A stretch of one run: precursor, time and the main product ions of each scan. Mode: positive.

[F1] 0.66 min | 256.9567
(134.9576, 999), (112.9270, 296), (119.9253, 262), (227.9709, 227), (115.0499, 214), (152.9640, 200), (97.9674, 193), (162.9487, 193), (167.0726, 48)

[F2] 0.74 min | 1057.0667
(943.9608, 999), (136.0763, 888), (913.8029, 621), (205.9865, 511), (277.1819, 466), (941.1272, 466), (927.3057, 377), (544.6954, 355), (945.7795, 333), (944.0089, 322),
(574.5774, 311), (716.7692, 289), (765.4356, 289), (944.9932, 289), (528.7461, 278), (756.5519, 266), (980.3304, 255), (944.2316, 111), (415.9924, 55)

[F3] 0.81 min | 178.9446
(101.0036, 999), (50.3256, 414), (99.6412, 343), (95.9821, 304), (103.8227, 250), (103.0009, 226), (102.5792, 94)

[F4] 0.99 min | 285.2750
(206.0043, 999), (164.9695, 515), (116.9749, 390), (141.0712, 390), (205.9749, 390), (206.1321, 343), (162.0073, 336), (185.1272, 320), (209.1866, 312), (63.0301, 297),
(274.9033, 258), (195.9425, 242), (161.9845, 234), (216.9286, 234)

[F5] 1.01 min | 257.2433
(134.9565, 999), (152.9666, 472), (104.8941, 417), (188.0064, 351), (135.9556, 252), (223.0990, 252), (166.0759, 220), (254.7384, 220), (182.7843, 187), (167.9536, 132)

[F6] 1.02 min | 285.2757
(205.9993, 999), (208.0112, 457), (116.9733, 440), (146.9998, 381), (152.9247, 381), (165.0209, 356), (168.0904, 330), (123.0823, 305), (198.9492, 296), (165.9785, 288),
(195.0772, 229), (196.0820, 169), (207.0077, 76)

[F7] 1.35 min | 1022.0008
(944.0145, 999), (805.8397, 531), (645.6460, 468), (648.1873, 406), (936.1517, 323), (799.7267, 312), (864.5708, 291), (511.8536, 281), (700.6566, 281), (880.9168, 281),
(944.9916, 281), (301.2083, 270), (484.3465, 260), (280.8758, 52)

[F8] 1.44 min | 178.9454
(101.0036, 999), (115.7193, 486), (128.0312, 159)

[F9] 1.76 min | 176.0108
(156.9634, 999), (146.0817, 353), (106.9939, 338), (108.0113, 240), (157.0726, 225), (157.9744, 203), (134.9387, 150)

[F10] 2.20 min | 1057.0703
(943.9852, 999), (136.0715, 814), (944.1102, 387), (139.0105, 354), (553.7168, 338), (154.0097, 330), (545.7695, 306), (950.1253, 306), (945.0161, 298), (846.6285, 282),
(888.6018, 282), (833.0220, 258), (946.0009, 234), (944.5384, 226), (944.9934, 226), (782.2679, 210), (975.5761, 210), (951.8193, 201), (745.7845, 193), (630.0337, 185),
(848.7900, 169), (944.8076, 161), (1023.8853, 153), (796.1570, 121), (945.6337, 113), (945.1013, 97), (525.5752, 40)

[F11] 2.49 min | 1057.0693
(943.9908, 999), (881.8614, 523), (758.5948, 504), (945.9810, 447), (136.0790, 409), (882.7896, 361), (807.7610, 333), (621.4642, 314), (944.9844, 295), (969.7644, 295),
(930.7145, 276), (689.7719, 209), (960.5203, 200), (929.2578, 190), (945.5159, 181), (91.0778, 143), (805.6694, 105)

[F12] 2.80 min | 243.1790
(102.0921, 999), (184.1700, 309), (123.1196, 275), (101.0228, 209), (167.0803, 196), (212.9284, 172), (128.1052, 168), (77.1089, 161), (52.0026, 158), (101.9652, 141),
(123.0757, 137), (231.0980, 134), (128.9514, 130), (219.8555, 93), (184.1349, 48), (102.9140, 45), (159.0896, 31)

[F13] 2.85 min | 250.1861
(202.1045, 999), (95.0892, 414), (116.1036, 406), (121.1053, 398), (145.0491, 390), (96.9968, 382), (78.9180, 341), (178.9221, 341), (203.1089, 325), (123.1178, 309),
(102.0920, 300), (128.9990, 284), (180.9325, 276), (131.0826, 268), (171.8974, 260), (216.9409, 252), (234.9447, 187)

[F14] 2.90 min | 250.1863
(116.1071, 999), (102.0928, 434), (123.1160, 434), (95.0873, 237), (103.0919, 204), (148.0056, 204), (175.9079, 197), (184.1757, 190), (55.9710, 182), (180.9887, 182),
(128.1042, 179), (109.9417, 168), (99.0482, 164), (116.9752, 160), (101.0429, 157), (192.9538, 157), (125.1223, 150), (142.1160, 150), (160.9126, 150), (117.1108, 142),
(212.9142, 142), (101.0209, 139), (124.1212, 139), (217.1080, 139), (143.1262, 131), (171.0982, 131), (198.9354, 128), (145.0494, 120)

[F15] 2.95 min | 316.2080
(102.0912, 999), (123.1184, 547), (115.0360, 237), (152.1068, 215), (95.0847, 149), (130.9705, 125), (47.9097, 119), (262.0505, 119), (126.0051, 115), (81.9233, 111),
(128.0059, 111), (128.1042, 105), (162.1009, 102), (122.0926, 98), (130.0860, 98), (218.9382, 96), (107.0946, 92), (314.2830, 92), (64.8940, 88), (93.9762, 88),
(134.9962, 88), (103.0892, 86), (110.0979, 86), (246.1362, 80), (122.0596, 78), (214.9134, 76), (202.1167, 74), (121.1006, 72)

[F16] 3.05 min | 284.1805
(202.1063, 999), (145.0483, 371), (124.1156, 339), (108.0941, 253), (140.1391, 232), (102.0939, 216), (123.1183, 216), (146.0505, 200), (101.0253, 196), (226.0966, 184),
(144.0561, 179), (135.1098, 167), (126.0590, 159), (99.0456, 151), (124.0048, 151), (147.0529, 151), (229.1204, 147), (162.0809, 143), (184.1051, 143), (91.8659, 126),
(89.9040, 98), (123.9605, 41), (203.9065, 33), (204.0657, 33)

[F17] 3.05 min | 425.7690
(202.1075, 999), (297.6780, 410), (284.8021, 397), (123.1180, 383), (72.0612, 376), (184.1311, 376), (143.0926, 363), (181.0634, 356), (312.1313, 349), (308.0831, 342),
(342.9683, 335), (286.9390, 329), (124.0181, 322), (126.0545, 315), (245.1478, 315), (325.2271, 315), (190.0093, 308), (203.1030, 308), (118.1555, 301), (162.0733, 301),
(285.1851, 301), (97.9931, 287), (327.2332, 287), (225.1698, 280), (397.1476, 280), (285.3297, 253), (329.1732, 253), (324.2266, 246)

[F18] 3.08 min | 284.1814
(202.1075, 999), (228.1287, 633), (123.1177, 517), (145.0506, 488), (108.0754, 331), (235.1152, 296), (99.0420, 290), (115.0691, 261), (199.1091, 261), (101.0229, 256),
(126.0545, 256), (216.1030, 256), (64.0216, 250), (124.1245, 238), (127.0329, 238), (132.0755, 232), (218.1295, 232), (184.0890, 221), (215.0684, 215), (102.0898, 209),
(168.0800, 197), (213.0965, 192), (160.8795, 180), (203.1143, 180), (238.8779, 180), (164.9288, 157), (150.0853, 151), (124.8396, 110)

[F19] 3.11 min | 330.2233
(116.1070, 999), (142.1237, 264), (115.0398, 185), (123.1156, 135), (192.1182, 108), (240.9434, 89), (148.0659, 86), (253.7990, 86), (124.1249, 83), (96.0854, 81),
(123.1441, 80), (123.0635, 78), (124.0625, 76), (133.0518, 75), (193.1195, 75), (95.0824, 73), (145.0828, 73), (55.0058, 70), (116.0384, 68), (119.0529, 68),
(138.1272, 68), (208.1174, 68), (256.8999, 67), (117.1152, 65), (230.9316, 65), (97.9202, 64), (86.9655, 62), (308.9152, 60)

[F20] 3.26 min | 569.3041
(286.1882, 999), (329.1846, 905), (476.0083, 905), (164.9444, 772), (283.8227, 772), (378.8991, 754), (156.9482, 735), (347.9557, 697), (491.0239, 679), (386.8516, 660),
(322.7989, 641), (567.3022, 641), (137.9286, 622), (439.3081, 622), (523.2239, 603), (322.2412, 509), (342.9210, 471), (382.8417, 452), (512.2418, 452), (404.9407, 433),
(413.8648, 396), (566.4304, 358), (243.9251, 188)

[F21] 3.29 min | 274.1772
(274.1806, 999), (185.1180, 608), (172.1087, 536), (223.7892, 449), (184.1337, 427), (146.0963, 413), (123.1133, 376), (234.9509, 355), (145.0924, 333), (175.9500, 319),
(222.0390, 319), (153.0626, 304), (186.1283, 282), (198.9268, 282), (171.1127, 261), (184.1125, 261), (208.9193, 246), (215.0948, 246), (186.9219, 239), (200.1065, 203),
(117.9393, 181)

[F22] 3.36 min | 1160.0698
(239.0882, 999), (240.0856, 321), (794.9111, 257), (146.0651, 252), (241.0901, 252), (607.2675, 247), (953.4108, 237), (143.0380, 232), (1044.6437, 213), (182.0398, 208),
(394.7441, 208), (413.2736, 208), (788.6273, 203), (741.8060, 198), (97.0105, 188), (727.6389, 188), (1004.7045, 188), (741.7572, 178), (754.9224, 173), (851.1927, 173),
(815.1957, 158), (900.3826, 148), (132.9900, 143), (829.6881, 143), (977.6415, 143), (543.8742, 134), (792.1301, 124), (234.9965, 114)

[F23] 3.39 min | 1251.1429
(330.1495, 999), (331.1516, 417), (107.9660, 122), (94.0402, 110), (329.9323, 102), (121.0484, 100), (330.3844, 100), (332.1474, 100), (899.8691, 98), (255.9568, 95),
(1001.5212, 95), (803.0519, 93), (856.6193, 83), (615.5108, 72), (703.5316, 72), (710.3742, 72), (505.7395, 69), (103.8937, 67), (705.3489, 62), (963.6152, 57),
(1033.9027, 57), (1065.6752, 57), (782.0345, 55), (332.7256, 52), (329.3144, 41), (333.1251, 36), (860.9880, 36), (354.7679, 33)

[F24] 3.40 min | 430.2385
(216.1230, 999), (159.0663, 467), (123.1182, 194), (99.0448, 192), (115.0421, 155), (217.1278, 139), (215.8284, 130), (243.1407, 115), (376.7248, 108), (176.0849, 106),
(184.1298, 104), (142.0638, 99), (146.8336, 95), (161.0667, 91), (128.1077, 86), (184.1676, 86), (116.1071, 84), (126.0547, 82), (202.1109, 82), (242.1442, 82),
(218.1328, 80), (120.0759, 73), (211.0307, 73), (372.9062, 71), (264.1703, 68), (333.1979, 68), (216.1707, 66), (100.0510, 64)

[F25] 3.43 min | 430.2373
(216.1225, 999), (115.0392, 651), (231.0495, 651), (204.8084, 342), (284.8658, 322), (103.0958, 315), (155.0735, 315), (95.0852, 309), (221.0493, 302), (216.0584, 296),
(234.0421, 296), (250.8932, 289), (162.0505, 276), (159.0638, 263), (243.1418, 250), (86.0860, 243), (242.1374, 243), (275.8911, 237), (335.9714, 223), (291.1450, 217),
(123.1176, 191), (345.0244, 171), (233.9173, 158), (264.1439, 158), (270.9119, 138), (216.1556, 112), (333.0301, 33)

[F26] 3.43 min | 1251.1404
(330.1484, 999), (331.1549, 307), (964.4604, 148), (276.9699, 130), (744.8274, 127), (192.1222, 117), (330.0945, 114), (877.5937, 114), (845.0705, 109), (135.0427, 106),
(130.8318, 101), (744.6481, 95), (858.7396, 95), (259.2211, 90), (978.6174, 90), (333.1573, 85), (914.8922, 85), (1074.0194, 85), (966.3342, 82), (706.5323, 80),
(1023.9542, 80), (612.8068, 77), (819.1033, 74), (323.1379, 72), (137.9236, 53), (1090.5658, 50), (924.2111, 48), (330.3333, 45)

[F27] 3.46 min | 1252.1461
(330.1462, 999), (331.1550, 209), (884.6481, 137), (192.1208, 129), (842.8677, 123), (330.0959, 118), (779.7587, 118), (264.7460, 110), (933.0361, 110), (234.9138, 107),
(1003.7635, 102), (147.0625, 96), (402.9637, 96), (233.0688, 91), (840.7656, 88), (960.1941, 85), (922.4875, 80), (1007.6011, 80), (281.1726, 77), (814.5300, 77),
(313.8144, 74), (1005.8518, 74), (335.2932, 71), (331.2745, 66), (1020.0922, 66), (239.1425, 63), (330.0287, 63), (330.8146, 63)

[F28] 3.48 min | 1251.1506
(330.1483, 999), (331.1528, 227), (748.0626, 123), (773.0310, 113), (290.0421, 106), (1204.2472, 104), (192.1158, 96), (349.1698, 91), (332.1471, 83), (308.7540, 81),
(372.0832, 81), (441.2991, 81), (754.7241, 81), (144.0512, 79), (193.1313, 77), (1045.2335, 77), (328.9418, 72), (877.8114, 72), (943.9742, 72), (947.1568, 72),
(298.9601, 70), (329.8594, 70), (948.5539, 66), (640.6483, 64), (389.7293, 62), (871.5600, 62), (880.8156, 62), (788.6146, 57)

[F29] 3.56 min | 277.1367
(121.0673, 999), (127.0644, 631), (108.0217, 494), (122.0709, 494), (128.0580, 494), (79.9503, 484), (136.9158, 484), (191.0864, 473), (132.0619, 452), (153.9825, 442),
(166.0657, 410), (231.0799, 410), (234.9536, 410), (246.1243, 389), (168.9249, 379), (159.0822, 347), (184.1511, 337), (201.1111, 326), (67.9763, 263), (126.1328, 242),
(147.0867, 231)

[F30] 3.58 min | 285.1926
(198.1292, 999), (185.1181, 688), (212.1469, 621), (170.2025, 529), (114.1039, 411), (144.0035, 411), (226.1564, 411), (118.9247, 395), (128.0668, 361), (164.9951, 361),
(98.9866, 353), (169.0929, 344), (206.1321, 344), (138.9305, 336), (242.1992, 336), (122.9696, 319), (228.0670, 319), (150.9741, 302), (183.1126, 302), (227.1122, 294),
(178.1213, 260), (184.1131, 260), (203.8609, 252), (195.0965, 235), (199.1287, 227), (240.1653, 218), (205.1303, 193), (124.8862, 134)

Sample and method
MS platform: maXis
This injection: dose: 10 µM; run type: standard; extract: methanol
Study: NIH Pharmacologically Active Library
MassIVE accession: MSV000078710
